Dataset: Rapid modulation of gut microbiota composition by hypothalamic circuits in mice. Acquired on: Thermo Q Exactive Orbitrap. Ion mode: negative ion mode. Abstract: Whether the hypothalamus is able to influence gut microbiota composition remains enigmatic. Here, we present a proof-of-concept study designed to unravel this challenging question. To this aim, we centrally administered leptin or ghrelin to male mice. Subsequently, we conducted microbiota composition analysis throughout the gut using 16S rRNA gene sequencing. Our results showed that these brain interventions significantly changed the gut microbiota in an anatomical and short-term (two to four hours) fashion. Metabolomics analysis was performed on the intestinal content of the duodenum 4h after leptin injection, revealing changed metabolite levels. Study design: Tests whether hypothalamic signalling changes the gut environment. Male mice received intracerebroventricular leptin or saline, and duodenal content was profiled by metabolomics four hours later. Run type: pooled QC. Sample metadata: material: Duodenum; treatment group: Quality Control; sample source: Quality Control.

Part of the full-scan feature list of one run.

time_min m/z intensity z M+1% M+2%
2.65 88.0045 5.5e4 - - -
2.65 313.0986 5.4e4 - - -
2.65 178.0271 4.9e4 - - -
2.65 286.0413 4.8e4 - - -
2.65 128.9304 4.7e4 - - -
2.65 182.9729 4.3e4 - - -
2.65 120.9026 3.8e4 - - -
2.65 146.0293 3.7e4 - - -
2.71 244.0287 1.1e5 - - -
2.71 187.0259 8.1e4 - - -
2.71 182.9229 6.1e4 - - -
2.71 109.0420 4.3e4 - - -
2.76 179.0029 2.7e5 - - -
2.76 419.2288 2.7e5 - - -
2.76 293.0779 2.2e5 - - -
2.76 308.0987 2.1e5 - - -
2.76 191.0319 1.5e5 - - -
2.76 188.0571 1.1e5 - - -
2.76 471.2421 9.2e4 - - -
2.76 153.0316 4.0e4 - - -
2.76 158.9921 3.6e4 - - -
2.82 190.0729 6.8e5 - - -
2.82 175.0258 6.2e5 - - -
2.82 134.0505 6.1e5 - - -
2.82 261.0072 5.6e5 - - -
2.82 164.0132 4.6e5 - - -
2.82 138.0573 2.3e5 - - -
2.82 414.1996 2.1e5 - - -
2.82 507.2234 1.7e5 - - -
2.82 699.4995 1.6e5 - - -
2.82 429.1768 1.3e5 - - -
2.82 166.0101 1.2e5 - - -
2.82 129.0330 9.2e4 - - -
2.82 287.0076 9.1e4 - - -
2.82 487.2368 8.2e4 - - -
2.82 174.0417 7.8e4 - - -
2.82 314.1723 5.8e4 - - -
2.82 344.1829 5.4e4 - - -
2.82 136.0528 5.2e4 - - -
2.82 386.1930 4.7e4 - - -
2.82 325.2384 3.8e4 - - -
2.82 133.0471 3.5e4 - - -
2.87 344.0400 6.3e5 - - -
2.87 215.1041 5.4e5 - - -
2.87 328.1879 5.4e5 1 28 -
2.87 443.1922 3.0e5 - - -
2.87 321.0949 2.6e5 - - -
2.87 336.1488 2.2e5 - - -
2.87 320.1174 1.9e5 - - -
2.87 401.1822 1.5e5 - - -
2.87 162.8403 8.7e4 - - -
2.87 276.0545 8.7e4 - - -
2.87 160.8431 8.6e4 - - -
2.87 278.0992 7.0e4 - - -
2.87 254.0493 6.8e4 - - -
2.87 325.0865 3.9e4 - - -
2.87 162.0319 3.2e4 - - -
2.87 322.1332 2.9e4 - - -
2.93 80.9752 7.8e5 - - -
2.93 278.1066 3.8e5 - - -
2.93 509.2753 1.8e5 - - -
2.93 268.9971 8.4e4 - - -
2.93 194.0833 4.4e4 - - -
2.93 122.0261 3.6e4 - - -
2.93 304.2365 3.6e4 - - -
2.93 92.9755 3.4e4 - - -
2.93 151.0160 2.7e4 - - -
2.98 159.0310 6.5e5 - - -
2.98 165.0237 5.2e5 1 10 -
2.98 160.0414 1.7e5 - - -
2.98 197.9906 1.3e5 - - -
2.98 273.1091 1.0e5 - - -
2.98 332.1176 6.2e4 - - -
2.98 91.0126 5.5e4 - - -
2.98 556.2961 4.1e4 - - -
2.98 390.1228 4.0e4 - - -
2.98 261.0550 3.1e4 - - -
3.04 91.0018 6.1e5 - - -
3.04 162.0572 5.5e5 - - -
3.04 303.0027 3.0e5 - - -
3.04 193.0361 2.2e5 - - -
3.04 719.3238 2.1e5 - - -
3.04 79.9576 2.1e5 - - -
3.04 133.9931 1.5e5 - - -
3.04 91.9905 1.4e5 - - -
3.04 441.1764 1.1e5 - - -
3.04 317.0188 8.2e4 - - -
3.04 115.9220 5.2e4 - - -
3.09 318.9321 3.2e5 - - -
3.09 111.9765 2.1e5 - - -
3.09 228.9851 1.9e5 - - -
3.09 224.8039 1.5e5 - - -
3.09 226.8017 1.2e5 - - -
3.09 332.9481 8.8e4 - - -
3.09 485.2210 6.2e4 - - -
3.09 479.1924 5.6e4 - - -
3.09 146.0371 3.8e4 - - -
3.09 194.1043 2.8e4 - - -
3.14 90.9814 1.7e5 - - -
3.14 183.0008 1.3e5 - - -
3.14 151.9998 3.8e4 - - -
3.25 223.0649 5.2e5 - - -
3.25 512.3201 2.8e5 - - -
3.30 246.9920 6.2e5 - - -
3.30 320.1173 6.0e5 - - -
3.30 245.0125 5.4e5 - - -
3.30 128.0705 5.0e5 - - -
3.30 527.2672 4.1e5 - - -
3.30 364.1801 3.5e5 - - -
3.30 378.1594 2.8e5 - - -
3.30 261.0071 2.5e5 - - -
3.30 334.1330 1.9e5 - - -
3.30 311.1687 1.8e5 - - -
3.30 362.1642 1.8e5 - - -
3.30 183.0059 1.7e5 - - -
3.30 193.0183 1.6e5 - - -
3.30 294.1015 1.3e5 - - -
3.30 128.3212 1.3e5 - - -
3.30 136.8928 9.5e4 - - -
3.30 187.0985 6.9e4 - - -
3.30 373.1737 6.0e4 - - -
3.30 135.0212 5.7e4 - - -
3.30 153.0315 5.1e4 - - -
3.30 191.0204 4.8e4 - - -
3.30 154.0270 3.9e4 - - -
3.36 515.2870 6.8e5 - - -
3.36 247.0029 6.4e5 - - -
3.36 196.0081 4.4e5 - - -
3.36 296.9815 3.9e5 - - -
3.36 134.8959 3.9e5 - - -
3.36 242.0131 3.5e5 - - -
3.36 339.0546 3.2e5 - - -
3.36 220.9628 3.2e5 - - -
3.36 218.0131 3.1e5 - - -
3.36 124.5755 2.9e5 - - -
3.36 554.3161 2.7e5 - - -
3.36 310.9318 2.6e5 - - -
3.36 130.9311 2.3e5 - - -
3.36 265.1477 2.1e5 - - -
3.36 508.3276 2.0e5 - - -
3.36 133.0518 2.0e5 - - -
3.36 63.9925 1.9e5 - - -
3.36 529.2838 1.9e5 - - -
3.36 445.2081 1.8e5 - - -
3.36 174.0239 1.8e5 - - -
3.36 84.0096 1.8e5 - - -
3.36 203.0027 1.8e5 - - -
3.36 444.2070 1.7e5 - - -
3.36 72.9932 1.7e5 - - -
3.36 308.1172 1.7e5 - - -
3.36 690.3179 1.6e5 - - -
3.36 302.1357 1.6e5 - - -
3.36 107.9950 1.6e5 - - -
3.36 390.1595 1.5e5 - - -
3.36 255.0097 1.4e5 - - -
3.36 122.9770 1.4e5 - - -
3.36 100.0048 1.3e5 - - -
3.36 166.0155 1.3e5 - - -
3.36 238.0547 1.2e5 - - -
3.36 517.2838 1.1e5 - - -
3.36 96.9610 1.1e5 - - -
3.36 325.1845 1.1e5 - - -
3.36 719.4675 1.0e5 - - -
3.36 62.9853 1.0e5 - - -
3.36 160.0625 9.9e4 - - -
3.36 225.0445 9.5e4 - - -
3.36 165.0203 8.1e4 - - -
3.36 84.9436 7.5e4 - - -
3.36 178.0268 6.7e4 - - -
3.36 190.0188 6.7e4 - - -
3.36 136.9754 5.8e4 - - -
3.36 401.1822 5.1e4 - - -
3.36 85.0047 4.7e4 - - -
3.36 160.8981 4.6e4 - - -
3.36 423.2749 4.2e4 - - -
3.41 241.0124 5.5e5 - - -
3.41 164.9873 4.6e5 - - -
3.41 695.4677 4.2e5 1 39 -
3.41 218.9973 3.2e5 - - -
3.41 238.0214 2.8e5 - - -
3.41 723.4978 2.7e5 1 62 11
3.41 96.0099 2.2e5 - - -
3.41 159.0309 2.2e5 - - -
3.41 243.0092 1.9e5 - - -
3.41 262.0678 1.8e5 - - -
3.41 210.0082 1.5e5 - - -
3.41 167.0394 1.5e5 - - -
3.41 259.0223 1.3e5 - - -
3.41 406.1547 1.2e5 - - -
3.41 139.0048 1.1e5 - - -
3.41 208.9863 1.1e5 - - -
3.41 321.1555 9.0e4 - - -
3.41 114.0209 8.3e4 - - -
3.41 138.9719 7.8e4 - - -
3.41 156.0062 7.5e4 - - -
3.41 158.0105 5.4e4 - - -
3.41 194.9896 5.0e4 - - -
3.41 128.0188 4.2e4 - - -
3.41 163.0623 4.1e4 - - -
3.41 162.8403 3.9e4 - - -
3.46 687.3559 6.8e5 1 35 -
3.46 467.1923 5.5e5 1 22 -
3.46 169.0516 4.3e5 1 7 -
3.46 144.0678 3.7e5 - - -
3.46 697.4835 1.9e5 1 43 -
3.46 189.0541 6.9e4 - - -
3.46 399.1665 5.2e4 - - -
3.46 162.8951 4.1e4 - - -
3.52 131.0361 3.5e5 - - -
3.52 239.0777 3.3e5 - - -
3.52 182.9981 3.1e5 - - -
3.52 251.0521 2.9e5 - - -
3.52 308.1537 2.6e5 - - -
3.52 170.0471 1.9e5 - - -
3.52 182.0235 1.8e5 - - -
3.52 263.0382 1.1e5 - - -
3.52 276.9885 1.0e5 - - -
3.52 229.0098 7.9e4 - - -
3.52 112.9911 6.4e4 - - -
3.52 101.0254 6.2e4 - - -
3.52 140.0365 5.9e4 - - -
3.52 136.0528 5.3e4 - - -
3.52 167.0030 5.0e4 - - -
3.52 251.0409 4.7e4 - - -
3.58 699.4993 5.6e5 1 40 12
3.58 247.0630 1.5e5 - - -
3.58 113.0258 1.4e5 - - -
3.58 246.0669 4.3e4 - - -
3.58 110.0260 4.0e4 - - -
3.58 139.0161 3.9e4 - - -
3.58 141.0318 3.3e4 - - -
3.58 183.0125 2.6e4 - - -
3.63 671.4661 5.7e5 1 39 12
3.63 182.9817 3.9e5 - - -
3.63 268.0307 2.1e5 - - -
3.63 414.0649 1.4e5 - - -
3.63 850.3691 1.3e5 1 43 -
3.63 210.0263 1.1e5 - - -
3.63 155.8753 1.1e5 - - -
3.63 187.0428 7.0e4 - - -
3.63 203.9978 5.4e4 - - -
3.63 762.4964 5.1e4 - - -
3.63 157.8730 4.3e4 - - -
3.63 151.9999 3.8e4 - - -
3.63 467.3020 3.0e4 - - -
3.69 148.0251 3.1e5 - - -
3.69 330.0240 2.3e5 - - -
3.69 296.0810 1.2e5 - - -
3.69 236.0052 1.1e5 - - -
3.69 286.0412 9.9e4 - - -
3.69 124.9852 9.0e4 - - -
3.69 485.1660 7.1e4 - - -
3.69 734.4620 6.5e4 - - -
3.69 492.2267 6.1e4 - - -
3.69 398.1307 4.9e4 - - -
3.69 161.0274 4.1e4 - - -
3.69 115.0221 4.1e4 - - -
3.69 115.0162 3.1e4 - - -
3.69 204.0886 2.8e4 - - -
3.74 232.0652 6.6e5 1 8 -
3.74 134.8663 6.5e5 - - -
3.74 131.0474 6.1e5 - - -
3.74 136.8644 3.1e5 - - -
3.74 378.1593 2.5e5 1 20 -
3.74 192.0345 1.9e5 - - -
3.74 333.0288 1.5e5 - - -
3.74 367.0934 1.2e5 - - -
3.74 88.0410 1.1e5 - - -
3.74 217.0835 1.0e5 - - -
3.74 335.1351 7.8e4 - - -
3.74 717.4737 6.3e4 - - -
3.74 174.0418 3.5e4 - - -
3.80 304.0972 2.4e5 - - -
3.80 393.0648 8.3e4 - - -
3.80 181.9960 6.5e4 - - -
3.80 176.0032 6.3e4 - - -
3.80 403.1612 5.9e4 - - -
3.80 91.0182 3.2e4 - - -
3.80 190.0550 2.5e4 - - -
3.85 142.0520 1.8e5 - - -
3.85 340.0741 9.2e4 - - -
3.85 126.9304 4.2e4 - - -
3.85 313.2386 3.8e4 - - -
3.85 173.0478 3.2e4 - - -
3.85 313.0865 2.9e4 - - -
3.85 244.9856 2.5e4 - - -
3.90 258.9914 2.9e5 - - -
3.90 397.0966 1.3e5 - - -
3.90 138.8614 5.2e4 - - -
3.90 277.5072 4.2e4 - - -
3.90 70.9484 2.4e4 - - -
3.96 306.1016 8.1e4 - - -
3.96 498.3496 7.4e4 - - -
3.96 647.3448 7.0e4 - - -
4.01 194.9976 2.1e5 - - -
4.01 479.1485 8.1e4 - - -
4.01 349.1504 6.9e4 - - -
4.01 201.0234 6.0e4 - - -
4.01 497.9951 4.6e4 - - -
4.01 183.0172 2.9e4 - - -
4.01 164.9950 2.4e4 - - -
4.07 507.2222 7.0e4 - - -
4.07 182.9752 6.8e4 - - -
4.07 124.8263 5.8e4 - - -
4.07 161.0113 3.7e4 - - -
4.07 133.9965 3.2e4 - - -
4.07 201.1254 2.8e4 - - -
4.07 450.2857 2.2e4 - - -
4.12 484.2734 1.9e5 1 27 -
4.12 329.0305 1.4e5 - - -
4.12 90.9808 1.4e5 - - -
4.12 182.9229 5.9e4 - - -
4.12 196.9765 2.4e4 - - -
4.17 226.0031 1.1e5 - - -
4.17 394.1543 1.0e5 - - -
4.17 176.0572 9.4e4 - - -
4.17 303.0179 6.0e4 - - -
4.23 91.0274 1.4e5 - - -
4.23 128.0704 1.4e5 - - -
4.23 151.0160 2.7e4 - - -
4.28 183.0051 1.2e5 - - -
4.28 769.5046 1.2e5 1 39 -
4.28 79.9565 3.6e4 - - -
4.34 132.9931 7.9e5 - - -
4.34 182.9822 3.9e5 - - -
4.34 556.3317 2.3e5 1 29 -
4.34 173.0575 1.6e5 - - -
4.34 373.1730 1.3e5 - - -
4.34 494.3117 1.2e5 1 31 -
4.34 209.0673 1.1e5 - - -
4.34 191.0571 8.5e4 - - -
4.34 716.3820 7.8e4 - - -
4.34 112.9825 5.4e4 - - -
4.34 245.1143 5.2e4 - - -
4.34 310.1770 4.4e4 - - -
4.34 179.0359 3.9e4 - - -
4.34 90.9890 3.9e4 - - -
4.34 136.0164 3.6e4 - - -
4.34 158.0106 3.4e4 - - -
4.34 295.2284 2.9e4 - - -
4.34 115.0413 2.4e4 - - -
4.39 91.0014 5.9e5 - - -
4.39 329.0854 4.5e5 - - -
4.39 103.0047 4.4e5 - - -
4.39 259.0931 4.3e5 - - -
4.39 304.0630 3.3e5 - - -
4.39 253.0598 2.8e5 - - -
4.39 329.1029 2.7e5 1 22 -
4.39 280.0783 2.7e5 - - -
4.39 208.0290 2.2e5 - - -
4.39 160.0447 1.7e5 - - -
4.39 266.0890 1.7e5 - - -
4.39 91.9905 1.3e5 - - -
4.39 771.5199 1.1e5 - - -
4.39 261.1088 9.7e4 - - -
4.39 186.0781 9.5e4 - - -
4.39 255.0570 9.2e4 - - -
4.39 521.2386 7.5e4 - - -
4.39 206.0463 6.1e4 - - -
4.39 112.9827 5.8e4 - - -
4.39 377.1459 5.4e4 - - -
4.39 109.0420 5.1e4 - - -
4.39 115.0162 4.9e4 - - -
4.39 545.2777 4.8e4 - - -
4.39 181.0188 4.3e4 - - -
4.39 192.0674 3.4e4 - - -
4.39 128.9843 3.4e4 - - -
4.39 178.0521 2.4e4 - - -
4.44 218.0674 3.2e5 - - -
4.44 528.2624 1.4e5 - - -
4.44 371.1937 1.4e5 - - -
4.44 511.2547 9.3e4 - - -
4.44 376.1188 7.8e4 - - -
4.44 140.0114 6.8e4 - - -
4.44 328.1516 4.4e4 - - -
4.44 137.0255 4.3e4 - - -
4.44 122.0261 4.3e4 - - -
4.44 378.1595 3.1e4 - - -
4.50 745.5034 7.6e5 1 48 -
4.50 554.3165 7.5e5 1 30 -
4.50 773.5363 4.9e5 1 46 -
4.50 775.5511 2.5e5 1 45 -
4.50 288.1199 2.3e5 - - -
4.50 90.9807 1.4e5 - - -
4.50 251.0595 1.2e5 - - -
4.50 324.0968 1.0e5 - - -
4.50 351.1160 8.4e4 - - -
4.50 422.1529 7.4e4 - - -
4.50 761.5368 5.9e4 - - -
4.50 143.0361 5.0e4 - - -
4.50 416.1927 4.9e4 - - -
4.50 376.1438 4.5e4 - - -
4.50 166.0520 4.3e4 - - -
4.50 134.0375 2.5e4 - - -
4.55 173.0059 3.7e5 - - -
4.55 225.0627 2.7e5 - - -
4.55 282.0665 1.9e5 - - -
4.55 270.1456 1.6e5 - - -
4.55 330.0241 1.2e5 - - -
4.55 156.0313 1.1e5 - - -
